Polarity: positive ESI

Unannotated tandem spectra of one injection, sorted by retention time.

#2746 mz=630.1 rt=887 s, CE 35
- (221.5 29%)
- (223.1 9%)
- (303.2 6%)
- (352.1 7%)
- (380.0 10%)
- (384.9 74%)
- (387.0 10%)
- (417.3 11%)
- (418.1 9%)
- (464.7 42%)
- (495.9 14%)
- (497.4 14%)
- (501.1 13%)
- (515.4 12%)
- (540.5 22%)
- (549.2 100%)
- (549.9 18%)
- (555.2 16%)
- (597.1 19%)
- (598.0 12%)
- (612.1 49%)
- (612.9 19%)

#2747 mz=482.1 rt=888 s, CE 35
- (172.3 4%)
- (231.4 3%)
- (270.2 30%)
- (273.0 8%)
- (283.5 22%)
- (288.3 11%)
- (320.3 21%)
- (337.3 13%)
- (340.4 9%)
- (363.2 7%)
- (384.9 100%)
- (390.4 13%)
- (404.7 6%)
- (422.9 7%)
- (433.6 5%)
- (436.1 2%)
- (438.1 4%)
- (464.1 68%)
- (465.0 27%)

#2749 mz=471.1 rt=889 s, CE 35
- (158.0 2%)
- (162.1 2%)
- (179.1 6%)
- (199.2 5%)
- (256.1 6%)
- (267.0 9%)
- (272.2 2%)
- (274.2 6%)
- (278.0 4%)
- (308.0 31%)
- (325.1 5%)
- (342.1 100%)
- (396.1 75%)
- (407.1 2%)
- (453.1 26%)

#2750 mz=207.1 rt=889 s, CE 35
- (89.2 24%)
- (101.2 2%)
- (133.2 49%)
- (145.2 29%)
- (151.2 100%)
- (165.1 2%)
- (166.1 3%)
- (179.2 3%)
- (189.2 10%)
- (190.1 9%)

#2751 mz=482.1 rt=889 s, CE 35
- (166.1 12%)
- (182.1 7%)
- (255.9 4%)
- (270.4 13%)
- (275.1 6%)
- (319.9 27%)
- (333.2 15%)
- (343.4 8%)
- (352.5 4%)
- (353.1 9%)
- (366.2 9%)
- (369.3 8%)
- (379.3 2%)
- (384.0 9%)
- (384.9 90%)
- (419.9 5%)
- (436.3 4%)
- (437.0 23%)
- (438.2 7%)
- (464.4 100%)
- (465.4 27%)

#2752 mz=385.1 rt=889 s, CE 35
- (146.2 9%)
- (223.0 100%)
- (352.1 4%)
- (367.0 7%)

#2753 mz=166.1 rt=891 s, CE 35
- (120.1 100%)
- (149.1 5%)

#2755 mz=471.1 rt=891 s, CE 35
- (161.9 3%)
- (179.1 8%)
- (199.3 3%)
- (233.1 4%)
- (245.2 3%)
- (256.2 3%)
- (267.1 7%)
- (274.1 5%)
- (278.1 5%)
- (308.2 33%)
- (325.0 3%)
- (342.0 100%)
- (396.1 65%)
- (407.1 3%)
- (453.0 25%)

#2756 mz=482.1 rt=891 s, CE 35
- (146.1 8%)
- (181.2 4%)
- (186.2 5%)
- (195.2 5%)
- (215.1 10%)
- (223.1 5%)
- (254.2 4%)
- (283.5 13%)
- (296.0 10%)
- (301.2 5%)
- (313.9 3%)
- (331.9 4%)
- (332.8 3%)
- (377.2 5%)
- (384.9 100%)
- (396.1 5%)
- (404.3 5%)
- (441.1 7%)
- (458.9 32%)
- (464.6 83%)
- (465.4 5%)

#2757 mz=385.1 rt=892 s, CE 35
- (146.2 10%)
- (223.1 100%)
- (289.1 2%)
- (352.1 4%)
- (367.0 6%)

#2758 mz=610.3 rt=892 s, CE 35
- (174.2 3%)
- (195.1 14%)
- (224.2 3%)
- (236.3 8%)
- (336.2 2%)
- (365.2 13%)
- (366.2 5%)
- (368.2 13%)
- (369.3 3%)
- (380.2 2%)
- (397.3 100%)
- (398.3 26%)
- (413.4 2%)
- (434.2 3%)
- (436.1 15%)
- (437.2 4%)
- (448.2 100%)
- (449.2 28%)
- (577.3 24%)
- (578.4 9%)
- (591.2 2%)
- (592.2 4%)

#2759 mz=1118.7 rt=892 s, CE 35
- (488.5 100%)
- (647.3 74%)
- (649.6 78%)
- (665.9 47%)
- (704.7 79%)

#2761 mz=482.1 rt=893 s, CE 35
- (302.5 14%)
- (319.9 23%)
- (332.3 6%)
- (336.2 24%)
- (339.6 9%)
- (349.2 12%)
- (353.0 9%)
- (377.1 6%)
- (384.4 19%)
- (385.0 100%)
- (396.1 13%)
- (397.2 9%)
- (417.2 13%)
- (419.1 8%)
- (422.6 11%)
- (428.4 20%)
- (451.3 45%)
- (459.1 25%)
- (463.3 32%)
- (464.6 52%)
- (465.5 25%)
- (473.0 19%)

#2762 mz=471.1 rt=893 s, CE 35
- (179.1 9%)
- (199.3 2%)
- (256.2 4%)
- (267.1 8%)
- (274.2 7%)
- (278.0 3%)
- (308.1 34%)
- (324.9 3%)
- (342.0 100%)
- (396.0 71%)
- (407.1 5%)
- (453.1 20%)

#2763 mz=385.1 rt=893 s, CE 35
- (146.2 12%)
- (223.0 100%)
- (265.2 2%)
- (352.1 4%)
- (367.1 7%)

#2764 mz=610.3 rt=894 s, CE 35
- (174.2 3%)
- (192.1 2%)
- (195.1 15%)
- (196.2 2%)
- (224.2 3%)
- (236.3 7%)
- (336.2 2%)
- (348.3 2%)
- (365.3 10%)
- (366.3 4%)
- (368.2 11%)
- (369.3 2%)
- (397.2 98%)
- (398.2 25%)
- (434.2 3%)
- (436.1 15%)
- (437.2 4%)
- (448.2 100%)
- (449.2 23%)
- (577.3 26%)
- (578.3 8%)
- (592.2 4%)

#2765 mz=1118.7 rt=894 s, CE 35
- (553.2 46%)
- (622.1 30%)
- (967.6 100%)

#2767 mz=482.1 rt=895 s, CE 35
- (178.3 12%)
- (233.1 25%)
- (240.3 11%)
- (270.2 19%)
- (278.3 19%)
- (283.2 15%)
- (320.0 18%)
- (337.1 23%)
- (342.2 11%)
- (362.2 9%)
- (384.1 8%)
- (384.9 100%)
- (396.4 15%)
- (397.4 8%)
- (407.1 12%)
- (420.0 15%)
- (435.7 15%)
- (442.0 13%)
- (463.1 15%)
- (464.1 13%)
- (464.8 40%)
- (473.9 21%)

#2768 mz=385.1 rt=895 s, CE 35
- (146.1 10%)
- (223.1 100%)
- (289.1 2%)
- (352.2 4%)
- (367.0 7%)

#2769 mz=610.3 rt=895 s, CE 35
- (174.3 4%)
- (195.1 17%)
- (224.2 3%)
- (236.2 9%)
- (365.3 11%)
- (366.2 6%)
- (368.2 12%)
- (369.3 3%)
- (397.3 97%)
- (398.3 38%)
- (404.2 3%)
- (434.2 3%)
- (436.1 16%)
- (437.1 4%)
- (448.2 100%)
- (449.2 35%)
- (577.3 22%)
- (578.3 14%)
- (591.4 3%)
- (592.3 4%)

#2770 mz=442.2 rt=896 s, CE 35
- (221.1 100%)
- (383.0 5%)

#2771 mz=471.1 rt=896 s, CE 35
- (147.1 5%)
- (179.1 12%)
- (199.0 5%)
- (245.0 4%)
- (256.1 7%)
- (267.0 6%)
- (272.3 3%)
- (274.1 10%)
- (278.0 5%)
- (308.1 37%)
- (309.1 8%)
- (325.0 4%)
- (342.0 100%)
- (396.2 87%)
- (407.3 4%)
- (453.1 26%)
- (453.9 3%)

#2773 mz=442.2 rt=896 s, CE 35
- (221.1 100%)
- (382.9 5%)

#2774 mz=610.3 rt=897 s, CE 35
- (174.3 3%)
- (195.1 15%)
- (224.2 2%)
- (236.3 7%)
- (348.2 2%)
- (365.2 12%)
- (366.2 4%)
- (368.1 12%)
- (369.3 3%)
- (397.2 97%)
- (398.2 32%)
- (434.2 3%)
- (436.1 15%)
- (437.2 2%)
- (448.2 100%)
- (449.3 29%)
- (577.3 22%)
- (578.3 10%)
- (591.2 2%)
- (592.3 3%)

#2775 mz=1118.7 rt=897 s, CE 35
- (649.5 34%)
- (868.2 54%)
- (877.4 100%)
- (956.1 29%)

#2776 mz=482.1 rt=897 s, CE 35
- (214.5 11%)
- (225.1 25%)
- (243.0 13%)
- (257.3 19%)
- (283.3 25%)
- (310.8 31%)
- (318.2 17%)
- (319.3 22%)
- (320.0 52%)
- (337.2 14%)
- (345.0 23%)
- (377.3 9%)
- (408.2 32%)
- (418.4 67%)
- (420.2 15%)
- (431.4 10%)
- (434.4 21%)
- (437.9 9%)
- (438.9 21%)
- (440.8 9%)
- (464.1 100%)
- (465.0 96%)

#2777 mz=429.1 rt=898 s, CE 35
- (146.1 100%)
- (308.0 11%)

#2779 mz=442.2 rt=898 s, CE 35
- (221.1 100%)
- (382.9 4%)

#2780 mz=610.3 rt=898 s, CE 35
- (174.3 2%)
- (192.2 2%)
- (195.2 16%)
- (236.2 8%)
- (336.3 2%)
- (348.2 2%)
- (365.3 13%)
- (366.3 5%)
- (368.2 11%)
- (369.2 2%)
- (397.3 100%)
- (398.3 28%)
- (413.3 2%)
- (434.2 2%)
- (436.2 14%)
- (437.2 3%)
- (448.2 99%)
- (449.2 26%)
- (577.3 21%)
- (578.3 9%)
- (591.4 2%)
- (592.3 4%)

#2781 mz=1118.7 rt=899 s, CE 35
- (681.0 15%)
- (1087.1 100%)

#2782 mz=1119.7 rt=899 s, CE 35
- (447.2 100%)
- (501.8 24%)
- (531.0 22%)
- (887.4 36%)
- (996.2 30%)

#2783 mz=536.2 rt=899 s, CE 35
- (190.9 22%)
- (194.8 44%)
- (195.4 86%)
- (208.1 35%)
- (245.0 25%)
- (281.1 36%)
- (290.1 44%)
- (354.0 22%)
- (391.1 9%)
- (406.0 22%)
- (408.5 17%)
- (424.0 63%)
- (461.3 39%)
- (467.7 12%)
- (500.3 24%)
- (517.9 100%)
- (528.2 42%)

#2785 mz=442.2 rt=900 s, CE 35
- (221.1 100%)
- (383.0 5%)

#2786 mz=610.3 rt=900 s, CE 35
- (174.1 2%)
- (195.1 14%)
- (224.3 3%)
- (236.2 7%)
- (365.2 10%)
- (366.2 5%)
- (368.1 11%)
- (369.2 2%)
- (397.3 100%)
- (398.3 26%)
- (434.2 3%)
- (436.1 14%)
- (437.1 3%)
- (448.2 91%)
- (449.2 23%)
- (577.3 19%)
- (578.2 10%)
- (591.3 2%)
- (592.2 4%)

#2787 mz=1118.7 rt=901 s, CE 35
- (1068.3 100%)
- (1087.2 83%)

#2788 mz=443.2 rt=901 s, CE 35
- (221.1 91%)
- (222.2 100%)
- (384.0 7%)

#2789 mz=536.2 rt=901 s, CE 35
- (156.2 31%)
- (210.4 25%)
- (226.2 54%)
- (268.4 15%)
- (281.3 21%)
- (289.0 41%)
- (290.1 16%)
- (314.3 60%)
- (339.1 31%)
- (342.3 100%)
- (356.6 32%)
- (381.3 62%)
- (389.0 24%)
- (405.0 63%)
- (407.3 14%)
- (431.1 33%)
- (450.6 25%)
- (474.1 40%)
- (500.3 29%)
- (501.3 17%)
- (504.7 37%)
- (518.2 64%)

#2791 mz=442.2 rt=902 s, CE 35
- (221.1 100%)
- (383.0 4%)

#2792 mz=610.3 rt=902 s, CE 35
- (174.3 2%)
- (195.1 15%)
- (236.1 8%)
- (336.3 2%)
- (365.2 10%)
- (366.3 5%)
- (368.1 11%)
- (369.2 3%)
- (397.2 96%)
- (398.2 28%)
- (434.3 2%)
- (436.1 14%)
- (437.3 4%)
- (448.2 100%)
- (449.2 29%)
- (577.3 21%)
- (578.4 9%)
- (592.3 3%)

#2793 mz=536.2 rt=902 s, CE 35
- (156.2 24%)
- (157.2 26%)
- (177.3 41%)
- (194.9 87%)
- (210.3 29%)
- (245.1 60%)
- (281.1 30%)
- (320.2 25%)
- (333.5 55%)
- (337.8 51%)
- (373.8 61%)
- (385.2 33%)
- (414.7 28%)
- (424.5 34%)
- (429.0 40%)
- (461.6 50%)
- (462.7 46%)
- (469.2 45%)
- (470.4 65%)
- (479.0 100%)
- (502.5 30%)
- (519.3 55%)

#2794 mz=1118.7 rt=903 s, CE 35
- (586.5 100%)
- (1088.0 14%)

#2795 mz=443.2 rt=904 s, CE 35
- (221.2 81%)
- (222.2 100%)
- (383.9 7%)

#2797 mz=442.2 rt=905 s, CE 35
- (221.1 100%)
- (383.0 5%)

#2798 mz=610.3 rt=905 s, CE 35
- (174.2 2%)
- (195.1 14%)
- (224.1 3%)
- (236.2 6%)
- (348.2 2%)
- (365.3 12%)
- (366.3 5%)
- (368.3 10%)
- (369.3 3%)
- (397.2 96%)
- (398.3 24%)
- (434.2 3%)
- (436.1 15%)
- (437.2 3%)
- (448.2 100%)
- (449.3 26%)
- (577.3 25%)
- (578.4 9%)
- (591.3 3%)
- (592.3 4%)

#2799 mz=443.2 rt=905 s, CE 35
- (221.1 86%)
- (222.1 100%)
- (383.9 6%)

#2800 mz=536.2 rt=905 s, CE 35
- (256.3 39%)
- (260.1 13%)
- (261.2 10%)
- (282.5 34%)
- (295.3 23%)
- (311.3 26%)
- (336.3 17%)
- (369.4 8%)
- (388.1 7%)
- (389.3 27%)
- (399.6 73%)
- (461.3 50%)
- (470.3 99%)
- (479.3 58%)
- (500.5 45%)
- (505.4 31%)
- (512.6 46%)
- (518.1 100%)
- (519.3 10%)
- (526.9 41%)

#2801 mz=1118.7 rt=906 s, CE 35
- (736.0 28%)
- (888.5 43%)
- (1074.4 22%)
- (1086.5 100%)

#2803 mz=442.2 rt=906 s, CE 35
- (221.1 100%)
- (383.0 5%)

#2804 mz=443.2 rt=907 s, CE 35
- (221.2 91%)
- (222.1 100%)
- (383.0 2%)
- (384.0 6%)

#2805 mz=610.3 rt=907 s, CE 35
- (174.2 2%)
- (195.1 15%)
- (224.3 2%)
- (236.1 8%)
- (365.2 13%)
- (366.3 4%)
- (368.2 10%)
- (397.2 100%)
- (398.2 25%)
- (434.2 2%)
- (436.2 14%)
- (437.2 3%)
- (448.3 98%)
- (449.2 21%)
- (577.3 24%)
- (578.3 8%)
- (591.2 2%)
- (592.2 3%)

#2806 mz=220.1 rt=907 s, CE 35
- (90.2 39%)
- (116.1 5%)
- (174.1 3%)
- (184.0 24%)
- (202.2 100%)

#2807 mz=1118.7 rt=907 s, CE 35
- (487.1 31%)
- (640.2 14%)
- (667.1 17%)
- (765.6 14%)
- (781.9 100%)
- (897.9 14%)
- (946.6 12%)
- (1052.5 39%)

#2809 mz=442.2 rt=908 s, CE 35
- (221.1 100%)
- (383.0 4%)

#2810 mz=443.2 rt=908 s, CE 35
- (221.2 92%)
- (222.1 100%)
- (383.1 2%)
- (384.0 6%)

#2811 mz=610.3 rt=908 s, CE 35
- (195.2 17%)
- (224.1 3%)
- (236.2 7%)
- (336.3 2%)
- (365.2 13%)
- (366.3 6%)
- (368.2 10%)
- (369.2 4%)
- (380.3 2%)
- (397.2 90%)
- (398.3 29%)
- (434.2 3%)
- (436.2 13%)
- (437.3 3%)
- (448.2 100%)
- (449.3 28%)
- (577.3 21%)
- (578.3 12%)
- (591.3 2%)
- (592.3 4%)

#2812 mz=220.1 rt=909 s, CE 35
- (90.1 38%)
- (116.1 4%)
- (174.2 5%)
- (184.2 28%)
- (202.2 100%)

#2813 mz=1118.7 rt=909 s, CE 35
- (649.4 20%)
- (700.5 54%)
- (803.0 47%)
- (907.8 100%)
- (1021.9 66%)
- (1060.1 39%)

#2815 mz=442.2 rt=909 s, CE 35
- (221.1 100%)
- (383.0 4%)

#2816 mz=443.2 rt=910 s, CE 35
- (221.1 84%)
- (222.1 100%)
- (383.0 3%)
- (384.0 6%)

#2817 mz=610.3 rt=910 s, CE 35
- (174.1 3%)
- (195.2 15%)
- (224.2 3%)
- (236.2 8%)
- (365.2 11%)
- (366.3 5%)
- (368.1 13%)
- (369.2 3%)
- (380.3 2%)
- (397.2 99%)
- (398.3 28%)
- (434.2 2%)
- (436.2 13%)
- (437.2 3%)
- (448.2 100%)
- (449.3 27%)
- (577.3 24%)
- (578.3 10%)
- (591.3 2%)
- (592.3 3%)

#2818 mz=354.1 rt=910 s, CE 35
- (130.1 4%)
- (177.1 7%)
- (208.0 11%)
- (225.0 100%)
- (279.0 11%)
- (336.2 2%)

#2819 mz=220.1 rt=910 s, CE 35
- (72.2 3%)
- (90.2 39%)
- (116.2 5%)
- (174.3 6%)
- (184.2 23%)
- (202.1 100%)

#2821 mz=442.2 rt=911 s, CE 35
- (221.1 100%)
- (383.0 4%)
